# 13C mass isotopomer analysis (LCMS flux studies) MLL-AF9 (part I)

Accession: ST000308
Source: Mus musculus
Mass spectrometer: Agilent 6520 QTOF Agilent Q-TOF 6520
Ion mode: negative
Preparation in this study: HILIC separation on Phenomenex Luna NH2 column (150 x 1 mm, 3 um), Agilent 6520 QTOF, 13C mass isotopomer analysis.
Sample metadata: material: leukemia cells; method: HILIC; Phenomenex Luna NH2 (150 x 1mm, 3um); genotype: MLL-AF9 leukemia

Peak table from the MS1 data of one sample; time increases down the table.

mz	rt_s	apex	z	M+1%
721.347	1587	2.0e3	-	-
681.332	1587	1.9e3	-	-
719.354	1587	1.4e3	-	-
541.283	1587	1.3e3	-	-
635.260	1587	1.3e3	-	-
639.279	1587	1.2e3	-	-
678.315	1588	1.8e3	-	-
703.336	1589	2.3e3	1	54
723.353	1589	2.1e3	-	-
682.321	1589	1.7e3	-	-
683.328	1589	1.3e3	-	-
840.383	1589	1.3e3	1	75
268.155	1590	2.7e3	-	-
725.350	1590	1.6e3	-	-
648.303	1590	1.6e3	-	-
692.330	1590	1.5e3	-	-
696.322	1590	1.4e3	-	-
257.818	1590	1.3e3	-	-
705.346	1591	2.7e3	1	67
486.251	1591	2.4e3	-	-
709.348	1591	2.2e3	-	-
693.337	1591	2.0e3	-	-
736.356	1591	2.0e3	-	-
855.428	1591	1.8e3	-	-
708.352	1591	1.6e3	-	-
676.329	1591	1.5e3	-	-
796.384	1591	1.3e3	-	-
739.354	1592	2.0e3	1	64
680.326	1592	1.9e3	-	-
737.353	1592	1.7e3	-	-
738.348	1592	1.7e3	-	-
695.333	1592	1.6e3	-	-
329.231	1593	2.1e3	-	-
857.414	1593	1.6e3	-	-
199.804	1593	1.5e3	-	-
812.404	1593	1.4e3	-	-
781.386	1593	1.4e3	-	-
543.286	1593	1.3e3	-	-
871.423	1593	1.3e3	-	-
171.137	1594	2.0e3	-	-
517.269	1594	2.0e3	-	-
711.338	1594	1.6e3	-	-
646.306	1594	1.5e3	-	-
683.332	1594	1.4e3	-	-
165.038	1594	1.3e3	-	-
255.821	1594	1.3e3	-	-
548.125	1594	1.3e3	-	-
293.175	1595	5.0e3	1	23
675.342	1595	1.9e3	-	-
329.147	1595	1.6e3	-	-
477.262	1595	1.5e3	-	-
769.368	1595	1.4e3	-	-
666.321	1595	1.4e3	-	-
698.336	1595	1.4e3	-	-
811.405	1595	1.3e3	-	-
837.423	1596	2.6e3	1	65
691.346	1596	2.3e3	-	-
710.341	1596	1.6e3	-	-
713.341	1596	1.5e3	1	57
947.438	1596	1.5e3	1	71
486.248	1597	2.3e3	-	-
219.844	1597	1.7e3	-	-
771.365	1597	1.4e3	-	-
470.254	1598	4.6e3	-	-
689.350	1598	3.0e3	-	-
697.344	1598	2.4e3	-	-
415.178	1598	1.5e3	-	-
889.409	1598	1.3e3	-	-
887.397	1598	1.3e3	1	66
661.369	1599	2.8e3	-	-
663.343	1599	2.8e3	-	-
755.372	1599	2.3e3	-	-
699.345	1599	2.1e3	1	42
727.351	1599	1.7e3	1	49
500.655	1599	1.6e3	-	-
873.406	1599	1.6e3	-	-
531.282	1600	2.0e3	-	-
679.339	1600	1.7e3	-	-
754.367	1600	1.6e3	-	-
530.293	1600	1.3e3	-	-
930.438	1600	1.3e3	-	-
247.041	1601	3.7e3	-	-
753.376	1601	2.8e3	-	-
330.976	1601	1.8e3	-	-
949.436	1601	1.4e3	1	55
847.390	1601	1.3e3	1	83
351.230	1602	2.2e3	-	-
875.404	1602	1.9e3	1	49
460.230	1602	1.7e3	-	-
315.253	1603	3.5e3	-	-
197.807	1603	2.7e3	-	-
472.247	1603	2.4e3	-	-
513.665	1603	1.5e3	-	-
401.196	1603	1.4e3	-	-
813.401	1603	1.4e3	-	-
273.151	1604	4.1e3	-	-
525.667	1604	2.1e3	-	-
195.810	1604	2.1e3	-	-
929.431	1604	2.0e3	-	-
505.271	1604	1.8e3	-	-
693.344	1604	1.8e3	-	-
1052.341	1604	1.6e3	1	44
121.033	1604	1.3e3	-	-
236.175	1605	5.6e3	-	-
273.154	1605	3.8e3	-	-
380.975	1605	1.7e3	-	-
690.348	1605	1.6e3	-	-
931.426	1605	1.6e3	-	-
445.230	1605	1.5e3	-	-
199.168	1605	1.4e3	-	-
789.356	1605	1.2e3	-	-
1004.339	1606	5.0e3	1	49
503.272	1606	4.1e3	-	-
517.268	1606	2.6e3	-	-
488.272	1606	2.4e3	-	-
635.350	1606	1.9e3	1	50
461.258	1606	1.4e3	-	-
530.286	1606	1.2e3	-	-
515.280	1608	4.1e3	-	-
213.078	1608	2.2e3	-	-
494.969	1608	1.7e3	-	-
514.288	1608	1.6e3	-	-
471.255	1608	1.4e3	-	-
729.356	1608	1.3e3	-	-
489.273	1609	3.1e3	-	-
458.222	1609	2.2e3	-	-
727.357	1609	1.5e3	-	-
328.032	1609	1.4e3	-	-
487.280	1610	5.0e3	-	-
455.133	1610	4.3e3	1	38
363.053	1610	1.9e3	-	-
447.016	1611	5.4e3	1	38
513.293	1611	3.3e3	-	-
679.218	1611	2.6e3	-	-
791.358	1611	1.4e3	1	54
563.114	1612	6.1e3	-	-
227.200	1612	4.3e3	-	-
565.114	1612	2.9e3	-	-
393.031	1613	2.1e3	-	-
446.021	1613	1.8e3	-	-
401.192	1613	1.5e3	-	-
217.004	1613	1.5e3	-	-
365.094	1613	1.3e3	-	-
620.298	1613	1.3e3	-	-
267.168	1614	2.2e3	-	-
505.266	1614	1.7e3	-	-
253.216	1614	1.6e3	-	-
174.957	1614	1.6e3	-	-
355.012	1614	1.5e3	-	-
543.287	1614	1.4e3	-	-
501.264	1615	3.6e3	-	-
279.232	1615	2.4e3	-	-
353.015	1615	2.1e3	-	-
403.046	1615	1.6e3	-	-
543.294	1615	1.3e3	-	-
223.027	1616	4.8e3	-	-
239.059	1616	4.7e3	1	20
241.216	1616	3.6e3	-	-
401.195	1616	1.7e3	-	-
516.278	1616	1.6e3	-	-
504.268	1616	1.4e3	-	-
594.964	1616	1.2e3	-	-
224.027	1617	1.3e3	-	-
681.340	1617	1.2e3	-	-
663.344	1618	2.8e3	-	-
332.915	1618	1.9e3	-	-
329.093	1618	1.6e3	-	-
644.958	1618	1.4e3	-	-
210.933	1619	1.9e3	-	-
446.231	1619	1.5e3	-	-
330.079	1619	1.3e3	-	-
176.044	1619	1.3e3	-	-
529.287	1620	2.8e3	-	-
502.257	1620	2.0e3	-	-
328.167	1620	1.6e3	-	-
415.176	1620	1.6e3	-	-
183.012	1620	1.4e3	-	-
247.040	1621	6.0e3	1	16
249.160	1621	4.2e3	-	-
358.155	1621	1.8e3	-	-
474.233	1621	1.5e3	-	-
289.077	1621	1.5e3	-	-
417.184	1621	1.2e3	-	-
293.176	1622	3.9e3	-	-
330.918	1622	3.8e3	-	-
499.279	1622	2.3e3	-	-
460.228	1622	1.6e3	-	-
425.058	1623	3.0e3	-	-
260.918	1623	2.2e3	-	-
524.111	1623	2.0e3	-	-
694.953	1623	1.7e3	-	-
274.051	1623	1.6e3	-	-
327.174	1623	1.5e3	-	-
530.292	1623	1.4e3	-	-
390.130	1623	1.3e3	-	-
259.920	1624	2.9e3	-	-
288.094	1624	2.5e3	-	-
545.290	1624	1.8e3	1	48
449.037	1624	1.5e3	-	-
424.046	1624	1.4e3	-	-
